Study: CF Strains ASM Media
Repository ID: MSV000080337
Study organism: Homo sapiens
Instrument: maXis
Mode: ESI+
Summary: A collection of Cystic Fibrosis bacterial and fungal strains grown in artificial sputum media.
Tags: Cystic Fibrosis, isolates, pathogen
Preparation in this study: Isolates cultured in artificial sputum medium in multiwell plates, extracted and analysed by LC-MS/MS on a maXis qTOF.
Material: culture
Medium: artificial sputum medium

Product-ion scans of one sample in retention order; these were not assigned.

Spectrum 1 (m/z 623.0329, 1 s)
274.931 = 159
289.945 = 275
292.927 = 125
329.959 = 127
348.913 = 127
354.932 = 155
371.973 = 150
393.971 = 243
413.978 = 228
415.963 = 125
455.985 = 136
477.988 = 221
502.154 = 125
539.104 = 127
540.003 = 1000
541.004 = 220
558.014 = 246
623.032 = 670

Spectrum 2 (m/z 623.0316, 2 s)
187.976 = 122
205.000 = 113
222.987 = 129
269.933 = 175
289.940 = 111
373.961 = 196
413.984 = 151
455.994 = 230
457.984 = 115
477.014 = 146
477.994 = 144
478.037 = 106
478.996 = 119
496.009 = 124
540.007 = 1000
541.010 = 273
558.013 = 268
623.033 = 547

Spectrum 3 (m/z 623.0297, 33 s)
147.019 = 156
247.936 = 156
274.925 = 152
289.938 = 203
331.954 = 309
333.002 = 168
333.949 = 145
334.928 = 172
393.972 = 295
413.978 = 399
415.964 = 185
457.987 = 154
475.995 = 355
477.983 = 335
540.007 = 1000
541.017 = 214
558.014 = 478
623.031 = 983

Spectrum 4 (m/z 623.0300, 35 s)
213.099 = 140
234.087 = 156
274.929 = 140
287.946 = 234
289.941 = 184
336.953 = 168
351.965 = 190
393.983 = 406
394.011 = 192
413.984 = 164
415.974 = 246
455.984 = 276
475.992 = 218
477.990 = 424
540.008 = 888
540.236 = 136
558.020 = 358
623.033 = 1000

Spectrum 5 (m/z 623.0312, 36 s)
98.925 = 93
104.094 = 91
226.979 = 124
269.937 = 77
285.950 = 124
291.927 = 95
393.974 = 162
394.009 = 99
455.989 = 125
457.984 = 127
475.990 = 254
477.990 = 182
478.998 = 121
512.006 = 125
540.006 = 1000
540.997 = 72
558.014 = 185
623.028 = 833

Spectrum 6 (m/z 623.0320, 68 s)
309.953 = 187
348.869 = 212
351.952 = 217
371.982 = 231
378.879 = 182
385.875 = 167
393.970 = 261
413.975 = 313
415.968 = 281
416.946 = 180
455.989 = 424
475.986 = 327
475.992 = 392
477.985 = 333
540.005 = 869
541.008 = 192
559.015 = 195
623.032 = 1000

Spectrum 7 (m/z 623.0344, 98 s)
103.007 = 157
268.993 = 150
269.938 = 224
287.945 = 194
311.941 = 217
331.955 = 243
372.965 = 169
393.968 = 254
413.972 = 365
415.974 = 282
455.983 = 286
457.988 = 224
475.987 = 219
477.004 = 210
477.990 = 305
540.004 = 1000
558.011 = 176
623.030 = 725

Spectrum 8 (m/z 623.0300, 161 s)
147.949 = 181
176.044 = 208
215.004 = 173
267.943 = 181
288.993 = 190
290.950 = 175
394.972 = 205
398.885 = 181
411.989 = 170
415.974 = 366
477.984 = 567
494.020 = 196
524.022 = 187
528.989 = 173
540.003 = 1000
558.014 = 456
588.309 = 175
623.034 = 857

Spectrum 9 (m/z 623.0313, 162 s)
205.981 = 158
207.982 = 146
212.774 = 161
248.984 = 173
252.922 = 135
354.945 = 144
373.958 = 208
391.968 = 156
415.966 = 354
455.988 = 428
476.005 = 149
477.992 = 326
534.191 = 142
540.007 = 719
540.997 = 199
558.018 = 636
565.965 = 137
623.029 = 1000

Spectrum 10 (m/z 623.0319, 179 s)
155.088 = 154
245.971 = 178
260.079 = 158
289.945 = 224
290.012 = 147
353.955 = 305
363.105 = 175
373.962 = 213
393.972 = 467
413.980 = 197
454.232 = 248
475.998 = 336
477.994 = 252
511.250 = 162
540.006 = 851
541.013 = 233
558.010 = 213
623.032 = 1000

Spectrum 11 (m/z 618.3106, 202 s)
116.071 = 457
125.993 = 812
227.099 = 659
287.943 = 427
309.958 = 449
324.876 = 413
325.202 = 507
342.155 = 413
342.193 = 500
360.137 = 435
372.970 = 515
393.975 = 833
395.972 = 420
455.989 = 797
490.180 = 442
525.337 = 500
540.006 = 536
558.022 = 1000

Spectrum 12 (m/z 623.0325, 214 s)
102.047 = 185
228.985 = 192
255.111 = 175
292.923 = 225
311.946 = 164
357.337 = 170
393.963 = 261
395.972 = 170
415.975 = 175
424.875 = 175
456.985 = 205
477.993 = 223
531.516 = 167
540.004 = 1000
540.071 = 256
558.012 = 314
616.295 = 172
623.033 = 998

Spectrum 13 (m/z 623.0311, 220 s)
120.084 = 156
254.927 = 161
263.110 = 163
264.101 = 178
266.929 = 200
274.932 = 154
287.212 = 161
287.946 = 176
313.080 = 171
363.996 = 161
405.203 = 188
414.814 = 156
475.992 = 183
477.989 = 664
540.006 = 890
541.004 = 251
558.021 = 354
623.032 = 1000

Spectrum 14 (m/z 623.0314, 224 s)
116.069 = 168
125.989 = 288
130.913 = 157
269.934 = 157
311.951 = 180
329.957 = 242
331.954 = 177
349.963 = 230
351.959 = 217
372.951 = 187
393.964 = 339
413.982 = 187
477.991 = 509
496.060 = 161
540.005 = 1000
558.011 = 242
574.667 = 154
623.034 = 906

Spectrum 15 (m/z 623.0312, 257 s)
125.995 = 139
185.957 = 154
201.012 = 163
238.973 = 156
316.935 = 142
317.665 = 160
393.976 = 256
415.974 = 446
416.970 = 158
455.984 = 360
475.993 = 165
477.989 = 486
540.004 = 777
540.121 = 165
541.011 = 209
558.020 = 446
559.026 = 154
623.031 = 1000

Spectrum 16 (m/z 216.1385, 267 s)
89.037 = 113
115.056 = 128
116.048 = 120
120.044 = 184
128.068 = 117
130.070 = 143
131.082 = 105
144.087 = 105
145.860 = 159
155.064 = 119
158.060 = 323
159.068 = 1000
160.072 = 151
168.084 = 109
172.079 = 161
173.082 = 151
184.076 = 335
216.141 = 237

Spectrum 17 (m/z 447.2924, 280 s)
83.018 = 127
118.915 = 108
131.002 = 141
154.945 = 112
169.103 = 105
203.044 = 127
206.909 = 115
219.131 = 127
247.173 = 115
248.813 = 105
254.077 = 117
278.215 = 110
292.043 = 132
295.211 = 160
297.147 = 117
314.171 = 134
337.049 = 120
447.289 = 1000

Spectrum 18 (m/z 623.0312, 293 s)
225.067 = 303
269.035 = 250
292.933 = 279
299.041 = 295
309.947 = 328
331.953 = 242
333.061 = 246
351.953 = 250
353.958 = 246
354.951 = 262
398.937 = 430
405.226 = 254
455.980 = 467
477.988 = 558
538.002 = 254
540.003 = 1000
558.019 = 283
623.028 = 549

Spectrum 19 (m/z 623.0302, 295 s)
187.944 = 183
234.979 = 196
277.145 = 183
287.942 = 193
331.951 = 188
375.216 = 196
393.972 = 236
413.978 = 188
415.972 = 198
416.956 = 261
455.979 = 404
457.981 = 289
475.991 = 329
477.991 = 749
519.984 = 209
540.005 = 781
558.014 = 221
623.032 = 1000

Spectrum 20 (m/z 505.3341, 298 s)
107.968 = 118
126.063 = 113
139.072 = 111
164.921 = 211
195.035 = 159
207.026 = 148
245.987 = 129
263.030 = 129
273.178 = 118
279.201 = 120
288.882 = 122
318.151 = 150
334.983 = 105
369.195 = 105
375.208 = 102
416.273 = 129
486.193 = 131
505.337 = 1000

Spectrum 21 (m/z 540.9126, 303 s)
152.841 = 120
153.000 = 225
154.989 = 117
164.075 = 132
200.957 = 203
202.953 = 307
210.067 = 418
350.262 = 113
352.947 = 542
353.946 = 220
354.945 = 573
379.034 = 1000
380.040 = 252
381.031 = 612
381.075 = 175
382.031 = 132
444.916 = 153
540.914 = 422

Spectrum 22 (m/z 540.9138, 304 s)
153.001 = 361
182.073 = 155
200.955 = 148
202.953 = 164
210.068 = 312
226.063 = 133
274.033 = 186
352.947 = 882
353.949 = 214
354.946 = 824
355.947 = 171
379.032 = 688
380.033 = 383
381.031 = 1000
382.033 = 152
442.934 = 121
538.920 = 171
540.912 = 521

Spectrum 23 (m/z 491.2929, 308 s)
90.898 = 121
112.088 = 121
151.038 = 144
158.056 = 116
172.076 = 109
203.963 = 118
217.803 = 125
228.167 = 118
232.970 = 134
244.866 = 114
246.149 = 1000
247.144 = 125
247.176 = 169
311.159 = 112
318.946 = 150
324.884 = 128
359.071 = 112
365.032 = 112

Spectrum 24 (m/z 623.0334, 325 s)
88.004 = 143
125.997 = 143
142.946 = 158
288.935 = 158
311.752 = 141
331.957 = 156
357.198 = 154
384.043 = 150
410.168 = 152
413.980 = 243
455.992 = 165
475.990 = 268
477.988 = 451
526.966 = 143
540.004 = 444
558.014 = 272
595.302 = 145
623.035 = 1000

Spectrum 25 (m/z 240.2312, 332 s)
116.048 = 90
154.915 = 88
156.080 = 174
158.824 = 117
159.069 = 1000
160.071 = 117
161.814 = 121
167.137 = 153
168.083 = 207
169.109 = 138
170.061 = 86
172.075 = 469
184.075 = 747
185.081 = 207
186.091 = 100
198.094 = 117
199.098 = 90
217.067 = 144

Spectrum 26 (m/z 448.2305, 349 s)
105.067 = 137
117.018 = 168
133.065 = 1000
134.066 = 123
134.850 = 115
143.091 = 125
152.962 = 123
184.129 = 115
228.985 = 195
244.897 = 120
279.114 = 154
297.131 = 115
299.152 = 125
314.189 = 163
318.878 = 135
337.209 = 137
353.185 = 214
399.217 = 118

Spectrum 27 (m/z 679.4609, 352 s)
175.135 = 146
195.096 = 102
223.002 = 116
245.021 = 114
255.105 = 128
256.173 = 121
280.853 = 93
321.143 = 105
334.972 = 98
362.995 = 107
507.235 = 112
509.126 = 100
558.053 = 102
598.784 = 114
622.033 = 133
623.282 = 114
654.721 = 107
679.462 = 1000

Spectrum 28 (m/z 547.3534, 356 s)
135.019 = 112
139.007 = 86
186.095 = 88
205.012 = 90
249.187 = 79
271.187 = 93
274.179 = 1000
274.250 = 83
275.184 = 83
276.184 = 105
285.224 = 88
319.223 = 93
335.190 = 80
342.221 = 85
368.973 = 79
371.222 = 104
420.889 = 79
494.017 = 85

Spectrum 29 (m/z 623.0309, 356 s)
148.966 = 223
232.921 = 275
268.002 = 244
268.989 = 244
331.941 = 347
372.982 = 220
393.971 = 296
413.972 = 247
415.975 = 247
475.995 = 333
477.990 = 512
478.131 = 227
540.005 = 1000
541.015 = 247
558.018 = 443
619.126 = 230
621.428 = 268
623.033 = 753

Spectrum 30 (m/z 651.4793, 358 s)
161.097 = 77
240.845 = 70
248.998 = 71
253.776 = 88
294.750 = 66
298.804 = 61
303.201 = 77
335.213 = 97
337.236 = 1000
337.287 = 70
338.235 = 578
339.652 = 65
353.194 = 74
359.222 = 129
378.395 = 81
379.119 = 65
411.158 = 70
453.186 = 108

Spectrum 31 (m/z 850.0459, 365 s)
119.085 = 102
129.060 = 53
187.054 = 53
226.190 = 55
282.147 = 63
311.240 = 41
315.300 = 42
415.213 = 161
416.216 = 80
416.760 = 50
436.820 = 44
437.193 = 1000
438.193 = 362
439.201 = 51
575.492 = 47
605.046 = 42
807.996 = 96
847.123 = 43

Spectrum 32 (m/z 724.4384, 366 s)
134.108 = 37
296.333 = 65
311.306 = 63
313.358 = 51
345.724 = 33
376.441 = 31
437.192 = 1000
438.196 = 221
439.201 = 115
440.206 = 33

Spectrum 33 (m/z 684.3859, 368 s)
142.951 = 37
156.819 = 32
164.926 = 38
190.048 = 37
195.213 = 34
230.984 = 41
266.137 = 49
267.153 = 41
268.171 = 221
270.185 = 1000
271.188 = 343
272.201 = 566
273.203 = 160
274.182 = 41
429.077 = 36
437.195 = 190
438.201 = 39
461.107 = 34

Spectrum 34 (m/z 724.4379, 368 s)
91.125 = 66
104.071 = 69
177.114 = 85
230.108 = 55
275.008 = 64
296.324 = 84
309.202 = 65
311.305 = 141
313.361 = 78
364.706 = 66
375.909 = 81
383.089 = 71
437.056 = 68
437.193 = 1000
438.198 = 150
439.206 = 87
441.243 = 55
473.504 = 61

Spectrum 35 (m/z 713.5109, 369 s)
117.093 = 270
133.161 = 162
206.975 = 144
257.951 = 135
265.246 = 158
278.298 = 156
282.281 = 247
297.287 = 137
298.176 = 151
299.306 = 1000
300.309 = 300
301.310 = 130
321.325 = 144
377.051 = 181
378.980 = 144
437.194 = 144
438.194 = 133
506.073 = 135

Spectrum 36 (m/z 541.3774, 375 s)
270.186 = 413
271.188 = 82
272.201 = 1000
273.204 = 171

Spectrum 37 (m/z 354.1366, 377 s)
107.047 = 146
131.002 = 119
132.044 = 149
146.064 = 123
147.063 = 230
174.056 = 979
175.063 = 219
186.098 = 116
188.075 = 128
191.059 = 1000
192.067 = 319
193.071 = 126
200.067 = 172
204.062 = 135
205.078 = 135
258.147 = 240
293.141 = 130
324.114 = 121

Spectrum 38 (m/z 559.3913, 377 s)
181.072 = 85
231.991 = 88
253.090 = 81
265.800 = 78
269.194 = 91
270.188 = 378
271.754 = 88
272.200 = 1000
273.201 = 189
274.186 = 97
285.205 = 117
286.172 = 82
288.196 = 958
289.202 = 291
334.172 = 82
431.241 = 83
467.197 = 86
517.024 = 76

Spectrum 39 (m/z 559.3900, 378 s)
164.921 = 115
246.162 = 109
246.986 = 102
262.189 = 131
264.305 = 93
270.151 = 119
270.192 = 146
271.192 = 177
272.200 = 932
273.205 = 450
274.207 = 180
285.225 = 93
288.196 = 1000
289.202 = 156
322.177 = 95
430.928 = 105
456.301 = 107
539.054 = 97

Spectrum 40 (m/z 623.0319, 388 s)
124.993 = 173
212.064 = 195
215.045 = 181
260.149 = 179
274.934 = 280
329.948 = 168
331.956 = 195
339.330 = 184
393.972 = 335
413.981 = 244
415.968 = 228
455.986 = 393
476.991 = 173
477.987 = 234
540.009 = 673
541.001 = 247
558.019 = 503
623.031 = 1000

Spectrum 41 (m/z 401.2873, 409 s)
124.119 = 127
135.003 = 117
163.155 = 140
173.095 = 92
176.060 = 96
221.240 = 131
241.194 = 121
250.050 = 90
264.263 = 117
267.137 = 92
281.250 = 98
295.717 = 102
296.302 = 104
297.299 = 104
346.208 = 121
382.412 = 100
399.175 = 102
401.289 = 1000

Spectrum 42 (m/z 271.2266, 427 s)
102.041 = 147
104.049 = 312
129.057 = 262
130.068 = 302
133.048 = 189
137.945 = 143
146.058 = 182
147.068 = 631
159.067 = 414
172.072 = 180
172.883 = 143
175.063 = 1000
185.085 = 145
186.058 = 397
186.089 = 210
188.069 = 568
197.117 = 154
221.068 = 139

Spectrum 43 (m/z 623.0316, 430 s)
145.023 = 83
268.923 = 81
321.241 = 1000
322.246 = 284
323.234 = 90
325.142 = 77
325.167 = 75
326.241 = 74
343.224 = 93
393.973 = 81
395.972 = 74
415.981 = 85
455.989 = 114
540.007 = 196
540.171 = 81
552.895 = 76
618.745 = 81
623.038 = 221

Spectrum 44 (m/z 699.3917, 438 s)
162.926 = 67
173.951 = 59
198.165 = 62
211.131 = 131
290.299 = 64
290.801 = 69
315.104 = 177
316.101 = 79
332.916 = 73
333.112 = 76
389.315 = 64
407.276 = 306
408.283 = 103
503.244 = 163
504.257 = 79
553.331 = 137
554.335 = 90
699.394 = 1000

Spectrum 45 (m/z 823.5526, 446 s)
71.912 = 58
145.009 = 47
153.124 = 47
184.075 = 90
295.159 = 52
298.832 = 67
301.280 = 49
310.920 = 61
341.210 = 47
456.157 = 52
521.250 = 55
526.286 = 84
527.200 = 96
527.319 = 1000
527.423 = 67
528.320 = 257
529.320 = 48
664.421 = 55

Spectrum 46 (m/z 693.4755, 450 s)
83.050 = 122
111.047 = 170
153.058 = 135
155.014 = 139
178.123 = 137
185.156 = 124
186.000 = 101
187.054 = 124
280.075 = 104
289.179 = 120
308.961 = 108
341.251 = 120
359.056 = 124
371.168 = 106
437.821 = 114
517.020 = 101
589.003 = 120
693.475 = 1000

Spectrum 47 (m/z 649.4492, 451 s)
147.075 = 138
153.126 = 118
165.090 = 118
167.139 = 96
184.088 = 118
262.105 = 114
264.263 = 92
326.193 = 92
330.790 = 94
341.210 = 136
355.377 = 94
368.244 = 96
379.165 = 107
456.326 = 94
465.325 = 98
477.018 = 96
643.729 = 103
649.450 = 1000

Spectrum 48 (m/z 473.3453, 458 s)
114.090 = 74
119.004 = 105
138.122 = 97
146.064 = 80
169.160 = 79
201.137 = 106
202.108 = 73
219.955 = 68
298.956 = 76
301.142 = 76
302.209 = 76
307.272 = 80
353.118 = 79
397.287 = 67
407.988 = 102
470.313 = 77
471.318 = 88
473.343 = 1000

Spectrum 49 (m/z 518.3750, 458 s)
84.084 = 809
110.060 = 809
138.050 = 674
143.003 = 730
152.108 = 607
163.147 = 730
165.064 = 685
192.848 = 607
209.062 = 483
226.041 = 539
260.204 = 596
265.207 = 483
275.127 = 461
332.216 = 775
346.271 = 472
379.696 = 629
448.294 = 449
518.373 = 1000

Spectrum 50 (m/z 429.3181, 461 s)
83.092 = 39
120.082 = 47
122.102 = 47
147.041 = 48
216.128 = 33
241.178 = 45
319.237 = 34
324.332 = 33
327.073 = 44
351.197 = 33
353.185 = 38
391.118 = 39
393.295 = 44
409.849 = 51
413.281 = 38
414.762 = 36
427.283 = 45
429.317 = 1000

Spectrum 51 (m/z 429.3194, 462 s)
82.942 = 96
123.116 = 65
133.069 = 85
134.062 = 75
138.976 = 85
171.001 = 60
191.792 = 80
195.096 = 101
221.000 = 94
233.070 = 77
310.286 = 83
324.318 = 90
327.168 = 85
339.224 = 81
343.141 = 80
356.327 = 64
364.797 = 64
429.319 = 1000

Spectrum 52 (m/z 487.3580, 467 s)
123.079 = 119
124.991 = 133
127.078 = 140
140.068 = 108
167.142 = 101
184.070 = 122
296.325 = 117
298.097 = 151
313.048 = 151
315.201 = 146
315.819 = 101
316.017 = 173
340.341 = 101
351.186 = 106
356.653 = 164
371.176 = 124
467.378 = 187
487.364 = 1000

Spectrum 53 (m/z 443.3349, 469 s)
95.097 = 136
102.093 = 91
104.098 = 88
109.105 = 116
147.118 = 141
157.918 = 84
162.989 = 97
182.120 = 81
186.087 = 79
189.036 = 84
283.264 = 252
284.259 = 138
285.277 = 88
299.158 = 90
340.325 = 122
416.248 = 93
427.381 = 86
443.332 = 1000

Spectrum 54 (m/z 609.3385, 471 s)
82.949 = 151
105.031 = 239
142.953 = 137
143.096 = 148
159.112 = 148
181.161 = 148
194.114 = 171
311.257 = 308
365.131 = 140
399.246 = 160
425.387 = 168
427.299 = 168
439.503 = 142
460.105 = 154
511.372 = 154
514.767 = 134
592.337 = 145
609.336 = 1000

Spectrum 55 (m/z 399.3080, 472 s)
109.101 = 100
121.075 = 114
127.111 = 96
135.007 = 85
141.049 = 83
148.898 = 59
159.019 = 102
184.075 = 46
199.171 = 83
213.079 = 92
264.269 = 61
269.188 = 83
270.190 = 100
343.227 = 103
367.234 = 87
399.306 = 1000

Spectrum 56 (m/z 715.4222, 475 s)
107.082 = 118
205.197 = 120
214.003 = 125
217.190 = 113
301.222 = 147
313.273 = 103
315.100 = 296
327.228 = 127
333.121 = 133
423.307 = 417
424.313 = 127
444.971 = 108
517.270 = 112
569.371 = 188
573.515 = 112
575.492 = 110
577.518 = 103
715.421 = 1000

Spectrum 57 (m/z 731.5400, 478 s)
98.895 = 54
127.109 = 48
170.054 = 49
184.072 = 302
281.280 = 51
303.153 = 53
315.098 = 82
327.088 = 49
343.234 = 58
350.114 = 57
377.268 = 1000
378.269 = 217
379.208 = 61
379.273 = 79
581.377 = 48
727.411 = 68
728.423 = 100
729.433 = 58

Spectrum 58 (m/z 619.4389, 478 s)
125.993 = 171
200.951 = 189
247.968 = 213
252.268 = 192
269.942 = 183
352.939 = 207
356.188 = 192
382.129 = 177
393.970 = 315
415.964 = 279
455.970 = 234
475.980 = 282
477.991 = 342
536.137 = 183
540.005 = 499
554.738 = 231
558.013 = 240
619.436 = 1000

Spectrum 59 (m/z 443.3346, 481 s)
102.088 = 121
128.956 = 109
134.933 = 97
178.065 = 91
182.974 = 91
200.165 = 119
205.003 = 113
227.022 = 150
227.148 = 133
254.141 = 97
280.181 = 127
283.261 = 99
339.198 = 119
368.344 = 89
377.260 = 91
399.306 = 87
427.312 = 123
443.333 = 1000

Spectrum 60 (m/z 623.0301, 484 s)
206.972 = 264
208.970 = 186
243.025 = 195
252.799 = 183
309.188 = 171
348.951 = 210
413.982 = 326
415.964 = 258
424.690 = 180
455.987 = 213
457.976 = 174
475.990 = 210
477.998 = 287
519.278 = 186
540.005 = 967
558.017 = 359
621.420 = 246
623.032 = 1000

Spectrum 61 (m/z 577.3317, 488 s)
104.990 = 119
115.082 = 153
164.962 = 107
186.074 = 153
215.110 = 121
233.116 = 113
233.176 = 115
233.225 = 129
260.999 = 121
322.099 = 113
343.206 = 107
344.985 = 117
379.168 = 1000
380.168 = 187
393.184 = 227
393.240 = 135
407.201 = 284
575.406 = 201

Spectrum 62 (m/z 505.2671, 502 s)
46.038 = 93
107.090 = 231
117.000 = 91
123.115 = 86
124.115 = 545
125.111 = 111
136.052 = 1000
136.081 = 101
137.055 = 194
138.050 = 585
149.097 = 88
162.067 = 162
163.073 = 84
185.056 = 88
220.123 = 94
384.417 = 88
395.186 = 121
457.264 = 96

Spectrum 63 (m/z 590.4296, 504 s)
108.087 = 714
117.093 = 1000
127.152 = 462
144.082 = 546
164.922 = 614
175.154 = 487
189.082 = 479
203.090 = 445
222.119 = 554
222.890 = 529
235.089 = 454
321.233 = 420
365.230 = 479
415.240 = 529
508.984 = 420
587.437 = 454
588.347 = 546
588.555 = 429

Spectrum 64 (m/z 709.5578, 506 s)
80.925 = 52
140.151 = 48
189.175 = 53
201.834 = 34
217.175 = 36
338.199 = 39
350.218 = 37
353.266 = 1000
353.343 = 41
354.268 = 339
355.271 = 40
379.282 = 975
379.334 = 71
380.282 = 256
381.283 = 101
384.210 = 36
399.048 = 40
707.491 = 37

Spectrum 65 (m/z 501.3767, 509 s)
82.956 = 56
89.059 = 105
123.123 = 70
221.187 = 52
225.151 = 57
229.087 = 73
230.042 = 47
233.161 = 49
281.177 = 52
313.259 = 74
315.106 = 90
326.075 = 49
339.217 = 55
355.206 = 92
412.236 = 67
446.201 = 53
458.282 = 50
501.376 = 1000

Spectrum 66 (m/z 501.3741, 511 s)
116.052 = 119
141.011 = 85
142.948 = 73
220.796 = 73
224.063 = 71
241.076 = 85
252.044 = 69
266.101 = 85
275.080 = 78
301.818 = 71
316.246 = 69
329.089 = 93
330.270 = 82
353.241 = 78
359.244 = 83
463.347 = 83
499.262 = 71
501.375 = 1000

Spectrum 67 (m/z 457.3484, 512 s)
120.054 = 53
170.098 = 64
185.080 = 61
203.183 = 49
207.146 = 67
213.076 = 67
230.156 = 74
233.082 = 58
236.087 = 53
237.133 = 58
263.117 = 53
267.260 = 66
272.052 = 49
273.093 = 49
287.215 = 56
306.158 = 52
308.304 = 67
457.350 = 1000

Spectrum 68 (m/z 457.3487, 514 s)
117.067 = 115
168.082 = 97
181.123 = 97
189.006 = 110
190.122 = 93
192.978 = 139
205.117 = 110
211.001 = 156
230.051 = 88
238.221 = 84
240.265 = 95
250.214 = 99
283.268 = 95
286.176 = 88
298.276 = 92
326.304 = 92
383.350 = 106
457.348 = 1000

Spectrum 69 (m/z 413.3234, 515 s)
85.046 = 144
109.099 = 105
123.081 = 126
151.007 = 108
153.056 = 112
155.037 = 114
190.065 = 146
195.102 = 144
197.112 = 164
242.214 = 139
247.242 = 137
264.267 = 108
298.279 = 105
301.145 = 108
328.297 = 110
393.292 = 121
409.363 = 110
413.323 = 1000

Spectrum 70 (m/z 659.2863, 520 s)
135.079 = 83
136.102 = 71
184.135 = 89
219.166 = 80
242.285 = 76
260.153 = 65
319.251 = 64
395.107 = 125
413.977 = 62
416.172 = 81
499.907 = 62
521.446 = 78
527.185 = 79
573.329 = 65
583.246 = 99
594.793 = 75
657.624 = 64
659.286 = 1000

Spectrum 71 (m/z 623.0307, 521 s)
96.921 = 213
130.162 = 209
215.066 = 200
251.164 = 235
252.268 = 416
264.269 = 279
264.864 = 200
352.947 = 209
379.282 = 197
382.253 = 206
455.981 = 489
475.989 = 317
476.082 = 263
477.991 = 257
540.006 = 1000
619.403 = 263
621.404 = 460
623.032 = 825

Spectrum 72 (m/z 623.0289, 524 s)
100.095 = 243
176.071 = 205
230.975 = 219
264.273 = 281
291.938 = 285
299.158 = 205
371.253 = 201
412.478 = 267
415.009 = 260
455.984 = 240
475.992 = 226
479.016 = 292
540.002 = 1000
541.003 = 326
558.017 = 236
621.305 = 479
621.489 = 320
623.035 = 837

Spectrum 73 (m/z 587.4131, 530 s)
192.065 = 171
203.126 = 151
244.132 = 146
260.133 = 138
274.185 = 179
284.263 = 157
293.175 = 138
319.276 = 149
322.172 = 162
356.214 = 162
400.395 = 176
416.290 = 143
424.391 = 143
425.445 = 154
472.407 = 157
558.011 = 143
585.362 = 146
587.414 = 1000

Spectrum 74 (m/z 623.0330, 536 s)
105.990 = 271
247.930 = 482
262.143 = 287
264.269 = 1000
265.940 = 271
282.277 = 419
283.262 = 307
327.976 = 267
413.983 = 267
415.976 = 259
434.276 = 287
451.794 = 271
475.997 = 327
477.985 = 299
500.231 = 267
540.007 = 888
541.009 = 283
623.032 = 614
